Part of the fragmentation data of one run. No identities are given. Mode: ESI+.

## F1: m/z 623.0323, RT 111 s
540.036 (73), 539.994 (100), 539.884 (54), 513.887 (54), 510.755 (54), 504.664 (54), 489.120 (63), 472.920 (57), 428.879 (80), 427.456 (54), 355.885 (68), 351.001 (71), 331.957 (71), 298.889 (61)

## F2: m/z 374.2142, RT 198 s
359.145 (7), 285.097 (5), 252.120 (6), 243.141 (5), 243.088 (100), 216.076 (15), 179.116 (6), 172.088 (11), 157.063 (5), 111.058 (5), 108.012 (5), 95.002 (6), 88.887 (5), 78.004 (5)

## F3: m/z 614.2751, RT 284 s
573.213 (14), 572.221 (22), 560.261 (20), 555.247 (20), 554.246 (100), 550.715 (13), 481.277 (19), 480.278 (36), 464.271 (15), 463.274 (28), 462.265 (49), 338.260 (17), 337.250 (29), 135.124 (18)

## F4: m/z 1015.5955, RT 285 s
518.303 (10), 517.309 (13), 516.298 (19), 500.288 (8), 499.292 (24), 498.287 (58), 487.755 (7), 481.280 (32), 480.277 (73), 464.263 (21), 463.341 (7), 463.269 (29), 462.266 (100), 337.250 (8)

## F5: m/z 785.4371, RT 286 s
542.301 (14), 540.290 (16), 539.283 (32), 538.279 (100), 521.264 (15), 517.308 (15), 516.300 (27), 498.290 (52), 480.323 (18), 480.277 (45), 463.265 (31), 463.172 (12), 462.267 (72), 337.249 (15)

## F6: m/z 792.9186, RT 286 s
539.275 (23), 538.280 (81), 521.266 (23), 516.300 (25), 500.295 (27), 498.285 (62), 482.277 (24), 481.279 (28), 480.281 (58), 464.275 (20), 463.268 (41), 462.267 (100), 337.253 (20), 289.209 (16)

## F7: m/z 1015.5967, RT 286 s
517.298 (16), 516.302 (24), 500.291 (16), 499.298 (29), 498.364 (13), 498.289 (100), 482.274 (16), 481.286 (15), 480.278 (50), 463.269 (17), 462.267 (73), 379.992 (12), 354.410 (13), 126.029 (12)

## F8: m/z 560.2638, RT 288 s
560.262 (100), 558.232 (13), 557.258 (15), 554.244 (11), 500.707 (10), 463.264 (11), 419.175 (10), 360.245 (10), 329.160 (9), 302.156 (13), 229.157 (9), 189.127 (10), 184.074 (17), 151.009 (9)

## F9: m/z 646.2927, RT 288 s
644.385 (11), 591.200 (14), 572.258 (18), 558.250 (12), 556.243 (13), 555.250 (38), 554.245 (100), 527.221 (11), 455.190 (11), 399.343 (12), 315.016 (11), 312.165 (11), 307.156 (14), 176.096 (13)

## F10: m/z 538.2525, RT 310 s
538.252 (100), 522.258 (18), 522.200 (18), 520.246 (15), 504.266 (27), 502.233 (19), 486.395 (16), 412.228 (16), 329.990 (17), 179.092 (16), 175.150 (15), 148.008 (17), 135.089 (15), 113.084 (15)

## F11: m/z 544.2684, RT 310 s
544.268 (100), 533.304 (10), 523.253 (11), 506.211 (10), 490.278 (10), 487.228 (11), 431.267 (11), 284.060 (10), 259.153 (10), 227.016 (11), 211.074 (10), 136.128 (10), 133.100 (10), 124.079 (10)

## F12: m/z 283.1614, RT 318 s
271.121 (24), 233.130 (21), 224.123 (100), 215.119 (58), 210.140 (21), 206.114 (45), 200.115 (19), 196.093 (16), 195.117 (24), 190.096 (16), 143.053 (24), 129.073 (18), 105.072 (24), 98.981 (24)

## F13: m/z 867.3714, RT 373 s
750.252 (6), 490.287 (7), 456.168 (11), 454.238 (6), 454.172 (24), 453.167 (100), 437.194 (11), 373.441 (6), 371.327 (6), 359.263 (6), 320.202 (6), 293.205 (7), 244.107 (7), 184.074 (10)

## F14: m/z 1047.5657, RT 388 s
665.274 (8), 570.284 (14), 568.256 (10), 527.289 (9), 500.279 (17), 480.286 (10), 479.292 (34), 478.289 (100), 473.331 (12), 385.275 (11), 361.269 (9), 338.277 (36), 337.270 (69), 329.177 (17)

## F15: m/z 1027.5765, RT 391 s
544.344 (14), 528.300 (14), 527.297 (37), 526.291 (77), 522.346 (24), 521.343 (48), 520.337 (35), 503.297 (12), 502.293 (74), 386.277 (45), 385.274 (100), 362.277 (21), 361.274 (65), 184.075 (40)

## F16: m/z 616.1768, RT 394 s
616.177 (100), 614.175 (8), 602.179 (4), 601.156 (3), 558.298 (3), 558.246 (4), 558.166 (18), 557.265 (4), 557.169 (39), 555.157 (4), 506.221 (3), 498.211 (4), 498.173 (4), 185.071 (4)

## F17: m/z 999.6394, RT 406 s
994.752 (15), 908.485 (20), 616.166 (20), 608.311 (14), 592.331 (14), 548.063 (16), 547.364 (27), 546.353 (100), 544.333 (16), 518.318 (18), 496.339 (13), 368.429 (13), 185.079 (16), 184.075 (33)

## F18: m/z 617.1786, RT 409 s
617.179 (100), 615.194 (43), 614.190 (21), 558.166 (42), 557.161 (94), 555.162 (24), 519.324 (59), 518.325 (36), 460.253 (35), 459.249 (86), 339.290 (35), 291.153 (22), 184.074 (24), 104.111 (25)

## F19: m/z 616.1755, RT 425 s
616.176 (100), 558.158 (11), 557.157 (31), 480.207 (9), 434.294 (10), 371.231 (10), 371.205 (9), 366.243 (9), 345.161 (9), 296.869 (9), 293.208 (15), 291.231 (10), 267.111 (9), 184.075 (9)

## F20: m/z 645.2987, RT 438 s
645.300 (29), 467.246 (15), 466.237 (55), 465.237 (100), 426.721 (14), 405.308 (16), 374.213 (16), 373.228 (22), 349.235 (16), 321.238 (25), 304.999 (24), 287.997 (15), 286.988 (81), 164.008 (15)

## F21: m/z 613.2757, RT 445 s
374.244 (12), 337.196 (23), 337.123 (17), 336.131 (17), 335.258 (23), 335.122 (100), 334.243 (15), 333.189 (17), 333.161 (17), 332.221 (14), 303.228 (14), 301.141 (33), 274.121 (16), 239.084 (14)

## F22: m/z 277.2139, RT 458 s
260.219 (8), 245.102 (8), 183.040 (10), 150.031 (12), 149.026 (100), 133.112 (9), 121.048 (13), 121.031 (8), 107.090 (10), 101.988 (9), 101.038 (8), 93.072 (7), 93.037 (13), 80.016 (8)

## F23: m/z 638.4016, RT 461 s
486.145 (11), 357.231 (9), 343.223 (17), 339.145 (11), 337.095 (12), 319.218 (8), 315.188 (15), 311.259 (11), 305.100 (8), 231.026 (9), 207.147 (10), 184.075 (100), 86.109 (8), 78.049 (11)

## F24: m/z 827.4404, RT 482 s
472.255 (10), 471.240 (13), 427.215 (11), 426.218 (11), 425.214 (100), 423.680 (12), 421.260 (11), 385.230 (12), 377.265 (16), 184.116 (15), 184.076 (45), 142.953 (17), 134.835 (13), 104.109 (11)

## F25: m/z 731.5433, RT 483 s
588.565 (6), 407.155 (5), 401.277 (6), 381.240 (7), 379.277 (7), 378.270 (22), 377.264 (100), 359.273 (5), 282.274 (5), 243.137 (6), 185.085 (5), 184.074 (35), 177.111 (5), 140.144 (6)

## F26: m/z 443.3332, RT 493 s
443.333 (100), 361.268 (12), 271.697 (12), 269.037 (11), 257.153 (13), 256.125 (11), 241.110 (11), 236.998 (11), 225.109 (12), 219.040 (12), 165.059 (10), 164.934 (12), 149.134 (13), 136.081 (16)

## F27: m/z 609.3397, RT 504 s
609.344 (100), 607.327 (17), 442.313 (13), 377.941 (14), 369.205 (17), 339.186 (14), 321.178 (13), 309.173 (12), 283.265 (12), 281.210 (13), 279.190 (13), 148.989 (12), 105.076 (12), 91.988 (13)

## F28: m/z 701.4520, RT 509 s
402.236 (4), 377.261 (6), 375.243 (4), 375.213 (5), 374.282 (5), 374.215 (31), 373.212 (100), 372.264 (6), 371.246 (5), 351.249 (5), 327.226 (6), 309.068 (5), 235.129 (4), 184.076 (17)

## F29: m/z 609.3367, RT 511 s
609.339 (100), 373.279 (14), 373.214 (21), 353.260 (27), 317.119 (14), 295.070 (13), 285.073 (12), 282.916 (13), 281.141 (12), 280.194 (15), 279.190 (13), 279.123 (13), 277.214 (19), 224.118 (19)

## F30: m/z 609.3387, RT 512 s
609.339 (100), 607.296 (20), 379.279 (22), 353.272 (11), 352.258 (12), 350.238 (12), 334.228 (11), 282.067 (11), 249.042 (13), 217.112 (12), 175.151 (12), 164.933 (13), 119.082 (11), 95.091 (14)

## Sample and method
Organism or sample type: Mus musculus
Mass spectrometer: maXis
Method: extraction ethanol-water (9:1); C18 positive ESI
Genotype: germ free
Extract: ethanol-water (9:1)
Sex: female
Health: healthy
Dataset: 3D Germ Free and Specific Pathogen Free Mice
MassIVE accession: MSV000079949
